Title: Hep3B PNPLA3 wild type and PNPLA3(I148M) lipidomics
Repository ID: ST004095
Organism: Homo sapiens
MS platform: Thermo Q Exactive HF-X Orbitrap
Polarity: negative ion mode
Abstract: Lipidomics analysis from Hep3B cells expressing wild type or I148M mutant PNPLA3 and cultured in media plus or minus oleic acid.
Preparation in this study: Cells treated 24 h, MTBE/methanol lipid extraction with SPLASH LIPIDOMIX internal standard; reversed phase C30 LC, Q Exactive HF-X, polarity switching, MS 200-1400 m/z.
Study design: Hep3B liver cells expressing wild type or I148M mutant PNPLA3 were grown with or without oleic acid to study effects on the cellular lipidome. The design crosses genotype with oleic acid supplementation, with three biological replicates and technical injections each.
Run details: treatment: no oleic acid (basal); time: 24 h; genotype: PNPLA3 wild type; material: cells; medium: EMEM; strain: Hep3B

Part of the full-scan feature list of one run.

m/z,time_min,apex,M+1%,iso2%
309.171,15.19,3.8e4,-,-
550.864,15.19,3.8e4,-,-
479.447,15.19,3.8e4,-,-
579.572,15.19,3.7e4,-,-
527.467,15.21,2.0e5,37,-
499.436,15.21,1.4e5,40,-
537.525,15.21,1.1e5,40,-
294.951,15.21,8.8e4,-,-
588.898,15.21,5.7e4,-,-
524.513,15.21,5.4e4,-,-
655.508,15.21,5.0e4,-,-
204.970,15.21,4.9e4,-,-
315.254,15.21,4.6e4,-,-
457.388,15.21,4.3e4,-,-
527.338,15.21,3.9e4,-,-
732.554,15.21,3.8e4,-,-
536.884,15.21,3.7e4,-,-
872.638,15.22,1.9e5,-,-
709.544,15.22,1.1e5,57,-
846.670,15.22,9.6e4,45,-
754.576,15.22,7.7e4,67,-
485.420,15.22,5.8e4,49,-
682.530,15.22,5.2e4,-,-
249.035,15.22,4.4e4,-,-
426.404,15.22,4.4e4,-,-
906.635,15.24,2.2e5,60,-
744.597,15.24,4.9e4,-,-
814.643,15.25,1.2e5,55,-
689.537,15.25,9.8e4,57,-
702.545,15.25,7.6e4,54,-
1395.873,15.25,5.4e4,73,-
1016.726,15.27,1.8e5,72,27
864.574,15.27,1.1e5,55,-
826.560,15.28,9.0e4,-,-
894.622,15.28,3.8e4,-,-
932.563,15.28,3.7e4,-,-
835.607,15.30,2.0e5,26,-
596.563,15.30,1.6e5,48,-
733.545,15.30,4.1e4,-,-
1068.687,15.31,3.2e5,64,28
1208.789,15.31,1.2e5,62,-
700.609,15.31,7.8e4,50,-
934.656,15.31,6.1e4,60,-
1187.751,15.33,8.8e4,69,40
664.550,15.33,8.7e4,37,-
887.655,15.33,5.2e4,-,-
862.638,15.33,4.7e4,41,-
824.663,15.34,3.6e5,45,14
938.656,15.34,3.0e5,53,13
1032.721,15.34,2.5e5,70,27
869.677,15.34,1.9e5,-,-
768.597,15.34,1.1e5,49,-
914.611,15.34,4.7e4,-,-
1006.643,15.34,3.8e4,-,-
904.608,15.36,4.0e4,-,-
820.588,15.39,1.4e5,51,-
1466.910,15.39,4.8e4,72,-
757.623,15.40,4.6e4,-,-
953.621,15.40,3.9e4,-,-
873.639,15.42,1.0e5,-,-
348.954,15.42,4.1e4,-,-
843.594,15.43,1.3e5,76,24
910.655,15.43,1.1e5,-,-
218.878,15.43,4.4e4,-,-
359.071,15.43,4.0e4,-,-
210.969,15.43,3.8e4,-,-
860.590,15.45,1.2e5,-,-
937.669,15.45,3.8e4,-,-
742.632,15.47,5.3e4,-,-
275.076,15.47,4.1e4,-,-
1132.775,15.47,3.9e4,94,-
874.643,15.47,3.7e4,-,-
990.710,15.48,2.9e5,60,20
846.564,15.48,1.4e5,55,13
1246.766,15.48,1.1e5,65,41
868.604,15.48,1.0e5,48,-
914.551,15.48,5.9e4,47,-
790.597,15.48,5.2e4,-,-
650.517,15.48,4.7e4,-,-
808.587,15.50,3.2e5,49,-
271.016,15.50,2.2e5,-,-
944.704,15.50,4.7e4,-,-
1323.853,15.50,4.4e4,76,-
868.645,15.50,3.8e4,-,-
212.910,15.51,2.2e5,-,-
654.560,15.51,2.1e5,-,-
681.580,15.51,1.7e5,52,-
840.658,15.51,1.2e5,54,-
618.583,15.51,1.2e5,48,-
1437.844,15.51,1.1e5,77,39
229.906,15.51,4.9e4,-,-
1331.817,15.51,4.9e4,64,-
678.604,15.53,1.6e5,44,-
816.613,15.53,1.1e5,-,-
656.561,15.53,8.6e4,54,-
230.931,15.53,5.1e4,-,-
958.627,15.53,4.3e4,-,-
919.628,15.53,3.9e4,-,-
690.566,15.54,2.4e5,55,-
1182.773,15.54,1.9e5,68,23
1465.333,15.54,5.2e4,71,40
861.592,15.54,4.6e4,-,-
798.649,15.54,4.2e4,60,-
1044.856,15.54,4.0e4,-,-
694.600,15.54,4.0e4,-,-
622.578,15.56,3.2e5,45,-
730.576,15.56,9.1e4,50,-
763.604,15.56,8.5e4,-,-
1401.883,15.56,6.5e4,60,-
274.977,15.56,3.9e4,-,-
655.563,15.57,1.8e5,-,-
592.567,15.57,1.4e5,32,-
849.626,15.57,4.3e4,-,-
628.544,15.59,2.2e5,37,34
752.551,15.59,8.6e4,68,-
719.587,15.59,7.1e4,-,-
238.932,15.59,4.1e4,-,-
823.606,15.60,7.6e4,-,-
1425.883,15.60,6.6e4,83,-
839.619,15.60,5.3e4,-,-
329.033,15.62,2.0e5,-,-
244.900,15.62,4.7e4,-,-
498.153,15.62,3.8e4,-,-
893.648,15.64,1.2e5,-,-
979.634,15.64,5.3e4,-,-
242.995,15.64,4.7e4,-,-
940.604,15.65,8.1e4,-,-
827.599,15.65,7.6e4,-,-
1016.725,15.67,2.2e5,71,-
1192.794,15.67,8.7e4,99,-
866.629,15.67,7.3e4,-,-
769.624,15.68,2.4e5,52,-
673.482,15.68,1.3e5,48,-
776.641,15.68,1.0e5,-,-
723.498,15.68,4.5e4,-,-
810.601,15.69,2.0e5,-,-
690.952,15.69,7.5e4,-,-
703.589,15.69,7.5e4,-,-
867.632,15.69,7.1e4,-,-
1163.752,15.69,6.9e4,-,-
482.336,15.69,5.1e4,-,-
760.514,15.69,4.9e4,-,-
579.572,15.69,3.9e4,-,-
764.603,15.71,2.4e5,43,-
693.652,15.71,2.2e5,55,-
720.577,15.71,1.7e5,52,-
696.614,15.71,1.6e5,56,-
890.694,15.71,1.0e5,-,-
915.635,15.71,1.0e5,-,-
236.105,15.71,7.3e4,-,-
302.828,15.71,6.4e4,-,-
754.578,15.71,6.1e4,-,-
926.615,15.71,6.0e4,-,-
235.932,15.71,5.5e4,-,-
1002.600,15.71,5.3e4,-,-
808.667,15.73,2.9e5,57,18
709.646,15.73,2.5e5,45,-
777.635,15.73,2.3e5,51,-
792.613,15.73,2.1e5,-,-
652.589,15.73,1.7e5,-,-
971.656,15.73,1.6e5,-,-
731.622,15.73,1.5e5,-,-
990.647,15.73,9.7e4,-,-
1007.898,15.73,8.4e4,48,-
1191.595,15.73,8.1e4,-,-
1124.613,15.73,7.1e4,-,-
744.597,15.73,6.9e4,-,-
893.696,15.73,6.6e4,-,-
973.658,15.73,5.3e4,-,-
242.176,15.73,4.5e4,-,-
847.648,15.74,1.9e5,-,-
649.514,15.74,1.4e5,-,-
473.282,15.74,1.3e5,-,-
592.567,15.74,1.2e5,-,-
1056.625,15.74,1.1e5,-,-
1738.337,15.74,9.7e4,-,-
960.671,15.74,8.8e4,97,-
762.641,15.74,8.7e4,-,-
849.646,15.74,8.3e4,-,-
875.671,15.74,7.3e4,-,-
1740.343,15.74,7.2e4,-,-
462.322,15.74,7.0e4,-,-
294.179,15.74,6.8e4,-,-
539.505,15.74,6.5e4,-,-
748.619,15.74,5.5e4,-,-
829.592,15.74,5.3e4,-,-
842.632,15.74,4.9e4,-,-
987.633,15.76,3.0e5,66,27
1061.638,15.76,2.9e5,57,-
1670.353,15.76,2.3e5,126,92
677.545,15.76,2.2e5,53,-
214.411,15.76,1.3e5,-,-
850.401,15.76,1.0e5,-,-
702.588,15.76,8.6e4,-,-
207.088,15.76,8.2e4,-,-
611.563,15.76,7.9e4,-,-
622.578,15.76,7.4e4,-,-
239.092,15.76,6.0e4,-,-
757.647,15.76,5.0e4,-,-
214.670,15.76,4.7e4,-,-
541.483,15.76,4.7e4,-,-
1265.600,15.76,4.5e4,-,-
1095.854,15.77,2.7e5,63,32
769.571,15.77,1.8e5,-,-
796.586,15.77,1.6e5,-,-
1129.624,15.77,1.2e5,69,-
206.972,15.77,9.4e4,-,-
1020.721,15.77,7.5e4,-,-
795.589,15.77,6.4e4,-,-
1078.619,15.77,5.6e4,-,-
841.625,15.77,4.8e4,-,-
214.675,15.77,3.8e4,-,-
761.640,15.79,1.7e5,-,-
874.668,15.79,1.5e5,-,-
811.581,15.79,1.3e5,60,-
942.643,15.79,1.3e5,-,-
1123.608,15.79,1.2e5,-,-
943.711,15.79,1.0e5,56,-
1739.339,15.79,1.0e5,-,-
909.690,15.79,9.9e4,-,-
647.466,15.79,9.0e4,-,-
1039.644,15.79,7.7e4,-,-
214.419,15.79,7.6e4,-,-
1051.827,15.79,7.1e4,-,-
1806.324,15.79,6.8e4,90,-
1075.885,15.79,6.7e4,-,-
866.059,15.79,4.8e4,-,-
743.634,15.79,4.5e4,-,-
239.129,15.79,3.7e4,-,-
1055.620,15.80,1.8e5,-,-
995.656,15.80,1.4e5,-,-
941.638,15.80,1.3e5,-,-
972.658,15.80,1.1e5,-,-
983.841,15.80,9.9e4,72,-
1009.624,15.80,9.2e4,74,-
1197.611,15.80,7.5e4,-,-
1586.266,15.80,6.1e4,-,-
840.574,15.82,2.4e5,50,-
857.232,15.82,6.9e4,70,-
579.572,15.82,4.6e4,-,-
856.607,15.82,4.3e4,-,-
650.517,15.83,6.5e4,-,-
500.439,15.83,5.4e4,-,-
870.668,15.84,1.8e5,61,-
657.475,15.84,9.3e4,-,-
908.562,15.84,8.4e4,-,-
872.566,15.84,4.0e4,-,-
299.259,15.84,4.0e4,-,-
1467.855,15.86,1.2e5,-,-
867.592,15.86,7.2e4,-,-
474.286,15.86,6.5e4,-,-
1120.775,15.86,6.3e4,-,-
1129.747,15.86,6.3e4,87,-
313.238,15.86,4.2e4,-,-
315.254,15.86,3.8e4,-,-
746.571,15.88,3.4e5,54,-
481.332,15.88,1.5e5,-,-
1353.862,15.88,1.3e5,85,29
1234.764,15.88,1.3e5,68,-
743.596,15.88,1.3e5,-,-
738.586,15.88,1.2e5,47,-
914.591,15.88,1.1e5,-,-
1409.888,15.88,9.9e4,88,-
367.264,15.88,8.7e4,-,-
221.154,15.88,6.9e4,-,-
670.599,15.88,6.9e4,-,-
674.610,15.88,6.2e4,-,-
556.501,15.88,6.2e4,-,-
211.097,15.88,5.1e4,-,-
828.579,15.88,4.6e4,-,-
1164.754,15.88,4.1e4,-,-
230.986,15.88,4.0e4,-,-
372.901,15.88,3.8e4,-,-
618.583,15.89,3.5e5,49,11
654.560,15.89,3.1e5,45,36
681.579,15.89,2.4e5,41,-
691.568,15.89,1.8e5,56,-
779.568,15.89,1.0e5,-,-
814.562,15.89,4.8e4,-,-
716.619,15.89,4.2e4,-,-
297.243,15.89,4.2e4,-,-
782.652,15.91,2.7e5,45,-
818.629,15.91,1.9e5,69,31
214.409,15.91,1.2e5,-,-
871.626,15.91,9.5e4,-,-
1189.766,15.91,7.9e4,80,-
737.580,15.91,6.5e4,-,-
648.470,15.91,4.0e4,-,-
1198.804,15.92,1.1e5,81,-
831.607,15.92,4.6e4,-,-
708.615,15.92,4.3e4,-,-
595.325,15.92,4.0e4,-,-
457.388,15.92,3.9e4,-,-
678.604,15.93,5.7e4,-,-
858.129,15.93,5.3e4,-,-
870.621,15.95,1.5e5,-,-
1222.803,15.95,1.5e5,68,24
872.631,15.95,5.8e4,-,-
229.108,15.95,3.9e4,-,-
916.602,15.97,1.5e5,55,-
984.593,15.97,4.8e4,-,-
928.626,15.98,1.3e5,-,-
1644.335,15.98,5.7e4,89,-
967.635,16.00,2.7e5,58,17
868.644,16.00,1.9e5,54,-
884.692,16.00,1.6e5,44,-
821.631,16.00,1.0e5,-,-
863.647,16.00,7.2e4,-,-
962.621,16.00,6.9e4,-,-
214.412,16.00,6.0e4,-,-
771.577,16.00,4.9e4,-,-
285.207,16.00,4.0e4,-,-
838.691,16.00,4.0e4,-,-
780.594,16.01,5.3e4,-,-
917.696,16.01,4.7e4,-,-
803.564,16.01,4.4e4,-,-
1618.319,16.01,4.1e4,95,-
823.629,16.01,3.9e4,-,-
874.631,16.02,2.0e5,63,19
894.660,16.02,1.4e5,67,-
1103.610,16.02,7.0e4,-,-
954.642,16.02,6.4e4,-,-
946.644,16.02,5.1e4,-,-
934.655,16.02,4.9e4,-,-
983.613,16.02,4.3e4,-,-
1098.596,16.02,4.1e4,-,-
294.982,16.02,3.7e4,-,-
883.692,16.04,2.3e5,-,-
1035.623,16.04,1.2e5,64,-
961.619,16.04,1.2e5,-,-
640.589,16.04,1.0e5,55,-
831.753,16.04,7.4e4,-,-
595.325,16.04,4.0e4,-,-
831.224,16.04,3.9e4,169,-
1233.568,16.04,3.9e4,-,-
862.645,16.05,2.4e5,-,-
708.577,16.05,1.2e5,-,-
1029.606,16.05,7.1e4,-,-
834.529,16.05,5.0e4,-,-
742.574,16.05,5.0e4,-,-
525.489,16.05,4.2e4,-,-
832.099,16.05,3.8e4,-,-
918.623,16.07,1.6e5,57,18
866.589,16.07,1.2e5,-,-
945.639,16.07,5.8e4,-,-
783.615,16.07,4.9e4,-,-
889.618,16.07,4.7e4,-,-
778.616,16.08,2.3e5,61,-
710.628,16.08,2.3e5,38,11
455.411,16.08,5.1e4,-,-
1104.612,16.08,4.7e4,-,-
1171.597,16.08,4.4e4,-,-
934.577,16.08,4.3e4,-,-
831.733,16.10,7.1e4,-,-
1237.815,16.10,4.3e4,-,-
723.498,16.10,4.0e4,-,-
218.878,16.11,5.5e4,-,-
786.602,16.11,5.4e4,-,-
1055.732,16.11,4.5e4,81,-
760.608,16.13,3.2e5,52,-
692.620,16.13,2.9e5,53,-
936.671,16.13,2.2e5,-,-
1373.843,16.13,6.3e4,-,-
1375.845,16.13,5.5e4,-,-
996.614,16.13,5.3e4,-,-
1030.608,16.13,5.2e4,-,-
826.561,16.13,4.9e4,-,-
955.644,16.13,4.8e4,-,-
750.529,16.13,4.6e4,-,-
840.620,16.13,4.3e4,-,-
552.544,16.13,4.3e4,-,-
632.598,16.14,2.3e5,43,-
668.576,16.14,2.2e5,45,36
1337.865,16.14,1.8e5,74,28
695.595,16.14,1.8e5,45,-
792.584,16.14,1.7e5,50,-
1519.847,16.14,8.0e4,92,-
1004.725,16.14,7.9e4,70,-
929.630,16.14,6.4e4,-,-
915.626,16.14,6.2e4,-,-
1539.349,16.14,5.4e4,-,-
1097.591,16.14,5.3e4,-,-
227.092,16.14,5.2e4,-,-
426.403,16.14,4.4e4,-,-
861.595,16.14,4.4e4,-,-
764.642,16.14,4.4e4,-,-
796.590,16.14,4.0e4,-,-
902.610,16.16,5.1e4,-,-
710.652,16.16,4.9e4,-,-
658.477,16.16,4.9e4,-,-
686.509,16.16,4.7e4,-,-
709.581,16.16,3.8e4,-,-
890.589,16.17,2.9e5,58,23
662.609,16.17,2.3e5,48,-
958.575,16.17,8.9e4,64,-
1026.564,16.17,5.4e4,-,-
725.606,16.17,5.0e4,-,-
952.560,16.17,4.5e4,-,-
1264.776,16.19,2.1e5,68,30
922.661,16.19,2.1e5,64,-
